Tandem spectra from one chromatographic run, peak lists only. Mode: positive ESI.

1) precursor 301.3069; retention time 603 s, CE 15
53.0316|6
72.9454|9
81.0762|9
105.0559|6
109.0221|9
116.0884|7
134.8940|9
145.9393|6
161.0505|6
164.0589|6
165.7943|9
172.8094|7
181.1443|9
194.1679|7
195.8043|10
240.2566|100
241.2591|13
272.8605|6

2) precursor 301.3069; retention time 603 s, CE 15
117.1255|8
123.0661|9
240.2550|100
241.2574|6
241.2670|11
257.1890|4
287.1868|4

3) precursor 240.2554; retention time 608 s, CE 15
65.0542|30
90.8777|33
107.1061|32
107.9288|25
109.9689|32
116.0743|27
138.9792|24
141.9582|40
143.0915|58
149.1303|40
166.1383|31
166.9526|39
179.0191|52
182.8413|30
183.1971|27
204.2404|55
209.9251|33
240.2564|100

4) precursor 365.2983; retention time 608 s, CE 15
126.0761|13
127.0775|13
213.0111|11
216.7588|21
240.2543|34
241.2914|58
251.2048|16
262.2365|65
276.1746|18
307.2906|32
307.2995|78
308.2936|9
309.2999|9
311.3094|15
320.2681|9
333.3821|10
361.0101|17
365.2978|100

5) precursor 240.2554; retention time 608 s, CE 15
67.0745|11
109.1237|5
142.1841|16
165.1904|4
175.9040|4
183.1953|16
203.1504|6
240.2562|100

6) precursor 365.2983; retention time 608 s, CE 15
65.0437|15
93.0905|20
124.1327|12
126.0767|20
132.1224|9
203.0807|20
240.2503|12
240.2604|27
241.2608|11
242.2635|17
262.2284|11
262.2390|70
277.1717|13
283.9384|9
307.2953|100
308.3015|9
339.0913|10
365.2974|40

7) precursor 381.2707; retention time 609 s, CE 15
61.9889|100
77.9508|68
83.1129|44
88.0968|38
126.9241|54
161.9334|100
187.0278|43
227.9173|71
240.2537|42
252.0062|41
280.1151|43
282.0064|62
293.7215|44
294.8087|43
298.7526|45
313.2756|42
371.8766|52
381.2699|63

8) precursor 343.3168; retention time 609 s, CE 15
187.0400|7
225.0108|8
226.2416|10
239.9720|4
240.2546|100
240.2597|40
241.2580|24

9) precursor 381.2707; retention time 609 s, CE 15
56.9466|43
136.0828|46
137.0880|49
142.0503|71
171.0905|56
184.1172|79
192.2061|75
234.2918|51
240.2562|43
241.2594|63
261.2020|74
273.8658|100
299.1451|49
309.2698|33
318.3606|33
337.2333|39
372.3300|34
381.2683|86

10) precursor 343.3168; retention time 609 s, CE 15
109.1233|5
226.2376|12
227.2431|5
240.2571|100
241.2572|23

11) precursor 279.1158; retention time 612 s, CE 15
152.0872|5
158.0168|11
171.0607|11
173.0759|10
183.0553|6
195.0027|11
200.1060|5
201.0711|100
202.0661|6
202.0741|5
203.0781|4
214.9289|6
215.1065|5
276.9862|6
279.1144|24

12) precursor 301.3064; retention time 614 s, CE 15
58.9991|15
81.9796|14
100.8872|11
102.1423|18
104.9471|22
106.1361|12
112.8430|12
116.9507|12
128.9809|17
176.1349|17
178.1261|17
195.8225|12
225.2023|12
240.2554|100
241.2576|30
243.7811|10
249.0359|13
257.7591|9

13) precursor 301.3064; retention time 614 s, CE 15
98.1122|6
111.1438|8
159.1065|13
188.8633|7
216.1578|6
218.0712|4
240.2552|100
241.2590|47
243.0299|5
259.7610|7
265.8184|7
277.2465|5
279.9294|6
285.0091|6

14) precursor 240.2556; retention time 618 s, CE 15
72.9126|10
81.9593|9
91.0713|20
125.9216|17
130.9823|15
135.1413|11
144.1236|41
158.9355|21
181.0560|9
181.8838|12
186.2093|29
193.9770|9
201.0814|26
209.9440|12
214.9418|13
230.2616|28
230.8290|10
240.2576|100

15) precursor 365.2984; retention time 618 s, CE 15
126.0761|9
237.9091|7
240.2571|41
241.2605|8
242.2619|23
262.2330|48
262.2562|12
263.2406|34
275.1372|8
298.2387|30
304.2065|11
307.2939|100
308.2974|8
311.0501|8
324.7542|13
341.7788|11
354.0615|13
365.2953|49

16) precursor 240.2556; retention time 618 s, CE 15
58.0827|7
66.9827|6
83.1049|4
87.0247|10
95.1081|10
110.1293|7
161.0848|10
184.2022|7
200.0204|8
204.1384|7
215.8624|8
225.1862|4
240.2549|100

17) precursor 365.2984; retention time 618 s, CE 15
99.1322|17
109.0974|22
114.1148|30
185.1131|14
186.1554|16
240.2570|22
241.2630|29
248.9012|13
262.2393|37
263.2482|77
290.9562|32
307.2918|27
308.2985|58
309.2999|16
326.9879|23
345.1586|22
348.3296|57
365.3019|100

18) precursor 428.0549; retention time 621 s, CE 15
119.0568|4
136.0854|100
137.0876|5
428.0533|5

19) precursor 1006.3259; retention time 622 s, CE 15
136.0847|10
261.1496|6
395.2929|6
396.2954|5
428.0547|24
429.0585|8
497.3557|58
498.3590|100
499.3577|43
1004.3223|5
1006.3284|44

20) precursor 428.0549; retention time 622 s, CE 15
119.0573|8
136.0843|100
137.0847|6
428.0530|4

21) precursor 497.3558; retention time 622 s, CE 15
93.0923|1
99.0766|2
113.0822|2
114.0593|1
121.1232|1
124.0985|2
125.0931|1
130.1102|1
132.0696|2
135.1374|1
142.1092|4
159.0823|1
184.1207|3
237.2452|1
243.1394|3
261.1497|15
262.1514|2
497.3558|100

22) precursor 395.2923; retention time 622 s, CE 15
61.0302|36
72.0649|59
93.0910|51
99.0772|49
112.1414|38
119.9608|35
132.0672|28
136.1428|100
167.1393|42
176.0420|22
179.1143|33
227.7680|33
259.0387|48
291.6888|26
297.2407|58
314.9291|30
332.0300|33
380.1837|85

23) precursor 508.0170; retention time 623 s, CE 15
136.0851|100
137.0880|5
508.0200|5

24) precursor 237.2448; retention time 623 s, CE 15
81.0930|100
85.1194|73
95.1069|61
106.0487|85
134.1169|85
153.0699|55
153.1483|64

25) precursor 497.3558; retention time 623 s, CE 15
72.0646|1
88.0424|1
95.1072|1
99.0768|2
113.0810|1
114.0600|1
124.0976|1
132.0700|2
135.1394|1
141.0884|1
142.1090|4
159.0818|2
184.1218|3
243.1405|2
261.1495|16
262.1526|1
263.1466|1
497.3561|100

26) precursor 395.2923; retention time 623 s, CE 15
99.0769|48
100.0724|80
107.1069|44
109.1253|39
119.1103|42
133.1245|39
150.1475|83
184.0295|45
233.0824|37
236.2544|45
237.2651|77
248.1410|49
296.3205|38
297.2468|37
312.0771|56
312.1469|39
327.1555|37
395.2946|100

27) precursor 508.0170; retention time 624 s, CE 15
136.0851|100
410.0447|4
428.0605|7
508.0212|6

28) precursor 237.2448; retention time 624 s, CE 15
69.0900|55
93.0908|79
127.0794|34
133.1241|48
135.1389|50
165.0944|38
219.2342|100

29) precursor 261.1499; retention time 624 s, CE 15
138.0778|36
181.1664|100
192.0650|32
213.1940|42
232.2458|62

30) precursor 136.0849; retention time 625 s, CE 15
54.6085|100
91.0746|80
103.2563|83
107.3779|80

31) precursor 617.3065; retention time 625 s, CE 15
261.1448|5
407.2890|7
408.0016|7
429.9494|4
437.9936|6
459.6696|7
463.2784|20
489.3226|6
497.3484|6
519.3353|50
520.1006|5
520.3369|8
521.3355|5
535.3932|8
537.3466|17
538.3526|6
574.5545|6
617.3119|100

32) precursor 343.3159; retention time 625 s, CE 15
183.1971|5
240.2562|100
241.2578|21
332.1206|4

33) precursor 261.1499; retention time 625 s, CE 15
99.0756|100
111.0629|37
124.0963|48
132.0721|87
137.9734|87
142.1073|29
149.0986|38
220.1372|65

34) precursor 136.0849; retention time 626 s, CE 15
51.4278|76
98.9947|100
119.0565|55

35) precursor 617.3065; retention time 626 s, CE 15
136.1468|2
283.1303|3
398.3105|2
407.2904|10
408.2982|2
463.2776|9
464.2759|5
490.4899|2
497.3550|14
499.3730|2
519.3392|23
519.3680|3
520.3392|12
521.3381|2
537.3449|21
538.3505|3
539.4755|4
617.3094|100

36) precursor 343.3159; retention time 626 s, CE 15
95.1054|5
136.0867|5
226.2388|11
240.2540|100
240.2593|61
241.2548|14
241.2613|24

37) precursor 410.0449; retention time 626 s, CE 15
59.8871|100
64.9908|58
108.8738|45
136.0853|56
159.9339|50
169.9801|41
177.8509|72
183.1647|39
190.2339|41
193.2187|55
227.1980|45
260.7683|44
262.3069|72
298.8807|48
298.9284|39
301.8919|58
370.8658|44
388.8243|41

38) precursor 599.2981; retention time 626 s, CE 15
289.2345|5
297.7465|10
311.1204|13
328.9323|6
359.2544|7
407.2892|36
408.2921|10
414.4104|9
417.1172|5
421.1215|5
437.4580|10
458.1898|5
463.1772|10
501.3185|10
524.2598|8
545.4066|23
588.9992|7
599.2997|100

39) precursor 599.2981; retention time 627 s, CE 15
115.8625|6
127.0033|8
139.0985|6
327.9629|5
407.2893|81
408.2928|11
417.2785|13
451.3648|5
464.2823|7
489.3261|7
489.3388|9
490.3319|11
517.9496|5
519.3477|4
541.0718|5
575.0717|6
589.8375|7
599.2983|100

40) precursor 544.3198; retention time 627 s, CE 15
76.0401|32
79.0738|21
116.0371|63
130.0739|32
162.0455|65
179.0707|28
215.0695|21
236.0018|20
308.1190|20
312.2590|62
340.2468|43
367.8163|22
397.2691|100
398.2718|27
484.4540|19
521.1928|23
538.7848|27
544.3216|24

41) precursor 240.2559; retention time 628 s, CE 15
86.9408|17
88.1091|16
91.1018|6
95.1091|6
112.0436|8
121.9024|12
142.1837|15
155.1074|6
158.2017|16
225.1500|16
240.2540|100

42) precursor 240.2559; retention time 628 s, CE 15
67.0730|10
95.0800|14
109.1227|18
185.1133|13
185.1608|10
187.1247|7
199.1198|8
212.1136|22
220.1581|11
240.2567|100

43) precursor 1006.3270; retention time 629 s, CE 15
136.0849|10
261.1508|6
395.2918|6
396.2959|5
428.0540|26
429.0570|10
497.3561|57
498.3590|100
499.3578|42
500.3572|7
1004.3250|10
1006.3263|42

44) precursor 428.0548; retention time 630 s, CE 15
119.0574|13
136.0848|100
137.0874|11

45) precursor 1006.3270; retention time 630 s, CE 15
136.0849|14
261.1500|6
395.2915|6
396.2963|7
428.0557|27
429.0576|10
497.3560|65
498.3594|100
499.3573|47
500.3593|9
1004.3227|9
1006.3260|52

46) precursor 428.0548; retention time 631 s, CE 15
136.0850|100
428.0544|6

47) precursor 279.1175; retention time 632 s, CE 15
75.9982|23
81.0994|16
88.1214|23
99.1006|19
118.1010|13
130.9168|15
162.8945|13
164.8720|11
173.0720|40
173.0759|15
184.0701|13
200.9230|12
201.0694|100
205.1742|15
215.0633|12
248.1575|23
264.9461|42
279.1152|51

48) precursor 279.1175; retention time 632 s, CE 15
72.0827|10
92.9409|6
116.0432|8
129.0930|11
129.9771|12
133.0434|7
168.1099|7
173.0749|9
190.7944|13
201.0692|100
202.0775|19
209.1210|12
226.0937|9
236.1386|9
251.1120|11
258.0724|7
264.1960|7
279.1152|92

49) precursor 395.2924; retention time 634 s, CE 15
121.1219|88
173.0845|76
176.1653|39
189.1834|46
236.2545|39
237.2427|100
237.2634|39
237.9090|37
259.1767|61
261.1568|68
276.2557|90
285.9907|41
292.1718|93
312.0676|39
320.2549|78
324.2548|39
337.3027|56

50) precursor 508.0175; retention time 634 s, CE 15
136.0855|100
137.0868|8
155.9851|11
196.1322|5
233.1091|4
261.1527|4
312.0740|7
325.1016|6
330.0746|6
397.0685|8
428.0520|7
430.0537|14
478.4081|4
490.0113|9
492.3603|5
508.0207|12

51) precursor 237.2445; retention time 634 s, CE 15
93.0782|100
119.1078|60
124.0695|97
207.2540|50

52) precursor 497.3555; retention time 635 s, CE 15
88.0428|3
93.0933|3
98.0424|3
99.0775|4
102.1145|4
113.0801|2
114.0596|4
136.0899|3
142.1086|7
143.1151|3
184.0977|2
184.1201|9
243.1384|3
261.1495|31
279.2082|3
297.2439|4
308.2783|3
497.3557|100

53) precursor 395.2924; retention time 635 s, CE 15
79.0195|37
82.0840|70
95.1090|63
96.1099|61
143.1061|41
153.0271|46
178.1074|67
182.1752|39
197.1340|41
202.1113|61
211.1140|52
219.2373|83
236.2640|46
277.2671|33
364.7820|100
395.2966|52

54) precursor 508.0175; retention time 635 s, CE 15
136.0852|100
159.0928|7
261.1498|9
277.1409|4
312.2197|4
330.0808|7
407.2849|5
408.3217|9
411.0512|5
418.2336|4
427.8571|5
428.0545|7
493.3550|11
508.0138|9

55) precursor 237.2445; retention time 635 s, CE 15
71.1045|59
81.0910|33
95.1048|33
95.1090|73
110.1270|100
193.1923|32

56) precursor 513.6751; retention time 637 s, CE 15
136.0851|100
217.8703|30
261.1511|37
304.9029|31
328.7097|32
334.0523|34
341.7051|24
353.8836|38
369.1725|43
369.8525|29
374.8239|23
404.7215|30
427.7791|26
470.6659|27
471.1677|27
498.2974|25
498.3557|28
506.0392|25

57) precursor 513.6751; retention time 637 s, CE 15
107.1080|16
112.0075|21
136.0844|100
137.0916|26
151.9080|12
175.0749|11
184.1155|13
256.1793|13
261.1534|10
262.1504|11
284.1374|11
317.3633|11
334.0490|14
363.0816|11
363.0977|10
376.6776|11
428.0500|33
500.9550|10

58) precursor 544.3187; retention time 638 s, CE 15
80.9882|50
113.1312|52
115.0265|58
194.0168|48
214.0501|68
252.0307|69
256.2498|50
312.2603|53
334.8404|100
348.2644|52
408.1865|63
458.3870|50
489.3767|48
528.9131|52
537.7740|59
539.7203|74
540.4058|52
544.3232|53

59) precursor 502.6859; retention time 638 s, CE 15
72.0637|4
88.0424|5
99.0768|4
132.0702|8
136.0851|68
137.0865|4
142.1088|7
159.0817|8
237.2448|5
243.1394|9
261.1501|100
262.1526|12
428.0556|28
497.3567|6

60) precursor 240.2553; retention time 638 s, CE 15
79.9056|48
131.0883|76
148.0686|14
149.8579|35
160.1129|35
167.0966|41
178.8689|24
211.9564|22
240.2531|100

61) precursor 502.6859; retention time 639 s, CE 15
72.0630|4
88.0429|4
119.0575|5
132.0711|7
135.1398|5
136.0849|77
142.1089|7
159.0817|11
237.2451|4
243.1397|6
261.1501|100
262.1528|14
428.0524|22
497.3573|6

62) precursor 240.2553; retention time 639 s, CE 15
92.0700|32
95.1073|18
106.0949|15
126.0985|41
201.0724|19
209.1151|16
226.1036|15
240.2571|100

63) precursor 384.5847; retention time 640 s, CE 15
67.0470|5
72.0642|7
96.0332|20
114.9136|8
136.0852|100
137.0874|12
159.0079|9
159.0809|16
171.0869|6
184.1207|10
203.7582|8
215.0157|6
240.2530|6
250.2401|6
255.0519|6
262.1460|9
268.2433|8
320.9510|13

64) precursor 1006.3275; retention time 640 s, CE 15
136.0845|14
261.1494|6
395.2910|7
396.2964|7
428.0547|25
429.0580|10
497.3554|57
498.3592|100
499.3492|16
499.3606|23
500.3587|10
1004.3242|6
1006.3268|51

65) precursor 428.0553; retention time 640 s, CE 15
108.9309|4
119.0592|13
135.9861|4
136.0843|100
137.0883|11
274.2072|6
428.0612|5

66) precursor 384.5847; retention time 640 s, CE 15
132.0732|8
136.0840|100
136.0877|36
137.0901|29
142.1088|9
160.1272|10
171.1356|15
172.1369|8
177.0171|10
182.1074|19
204.1092|7
255.2755|14
261.1526|20
263.1562|12
284.2790|13
330.0726|10
365.0959|7
369.1682|12

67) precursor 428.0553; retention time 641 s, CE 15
136.0850|100
428.0520|7

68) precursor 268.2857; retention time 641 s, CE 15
56.0185|28
60.9212|46
67.8984|20
72.9649|27
85.9126|20
107.1340|18
108.0908|29
113.9235|20
118.9037|29
126.8602|23
142.9142|21
175.0548|17
176.1671|24
188.1166|19
246.7677|21
256.9324|35
257.9848|19
268.2878|100

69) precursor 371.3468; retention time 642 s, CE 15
254.2724|9
268.2867|100
269.2917|21

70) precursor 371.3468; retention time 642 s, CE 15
254.2718|6
268.2866|100
269.2892|16

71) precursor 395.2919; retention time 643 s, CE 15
81.0910|28
99.0756|67
105.0101|25
159.0815|33
168.1212|100
176.1205|36
181.1264|39
190.0851|26
249.2619|32
254.2735|91
264.2542|25
276.2920|54
281.2912|43
296.3354|35
335.2879|28
354.3516|30
381.1016|75
381.3038|65

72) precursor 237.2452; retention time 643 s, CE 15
58.8923|22
113.1222|100
123.1380|22
139.9211|26
147.8493|38
173.7905|39
187.9069|57

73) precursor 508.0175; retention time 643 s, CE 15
97.0499|10
136.0833|100
136.0877|23
177.0140|8
209.0399|9
233.1057|10
241.0606|10
266.2744|24
278.2432|12
315.1502|9
337.2516|14
410.0385|8
410.3469|8
420.2734|10
444.3373|27
493.3489|14
508.0115|21
508.0234|24

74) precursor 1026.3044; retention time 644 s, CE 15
261.1519|6
330.0816|23
331.0841|4
334.0518|8
407.2922|14
417.2726|24
418.2775|6
450.0379|20
497.3566|53
498.3593|9
519.3365|6
530.0008|4
599.3003|31
600.3011|7
601.3024|4
617.3107|24
618.3126|10
1026.3037|100

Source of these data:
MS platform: Waters SYNAPT G2-S
